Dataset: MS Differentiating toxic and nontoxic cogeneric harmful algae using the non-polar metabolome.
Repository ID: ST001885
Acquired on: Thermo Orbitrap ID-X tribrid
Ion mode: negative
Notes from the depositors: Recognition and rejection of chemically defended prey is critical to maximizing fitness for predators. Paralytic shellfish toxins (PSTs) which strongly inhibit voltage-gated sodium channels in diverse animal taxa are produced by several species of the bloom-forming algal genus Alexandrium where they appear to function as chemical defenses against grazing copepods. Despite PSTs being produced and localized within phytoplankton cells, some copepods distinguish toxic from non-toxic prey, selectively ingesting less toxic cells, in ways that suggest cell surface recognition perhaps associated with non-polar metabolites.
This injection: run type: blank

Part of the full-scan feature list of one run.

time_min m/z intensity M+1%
6.69 415.001 7.3e4 -
6.69 1486.357 7.1e4 -
6.69 420.992 6.1e4 -
6.69 1174.292 5.5e4 -
6.69 298.996 5.1e4 -
6.69 307.002 5.0e4 -
6.69 773.024 4.4e4 -
6.70 1487.358 1.1e5 106
6.70 615.044 9.5e4 -
6.70 268.986 9.0e4 -
6.70 200.998 6.5e4 -
6.70 356.998 6.5e4 -
6.70 1582.362 5.9e4 -
6.70 643.059 4.7e4 -
6.70 641.043 4.1e4 -
6.71 757.049 5.8e4 -
6.71 317.003 5.3e4 -
6.71 361.009 5.0e4 -
6.71 789.056 5.0e4 -
6.71 761.061 4.5e4 -
6.71 297.017 4.1e4 -
6.71 411.026 4.1e4 -
6.73 545.006 5.6e4 -
6.73 645.035 4.8e4 -
6.74 435.007 9.6e4 -
6.74 665.042 7.5e4 -
6.74 269.002 6.7e4 -
6.74 337.009 5.9e4 -
6.74 481.030 5.8e4 -
6.74 609.017 4.8e4 -
6.74 481.463 4.8e4 -
6.74 835.041 4.4e4 -
6.74 327.007 4.1e4 -
6.75 533.006 7.3e4 -
6.75 336.992 5.9e4 -
6.75 595.001 5.3e4 -
6.75 659.034 5.1e4 -
6.75 425.006 4.7e4 -
6.75 547.002 4.5e4 -
6.75 673.030 4.1e4 -
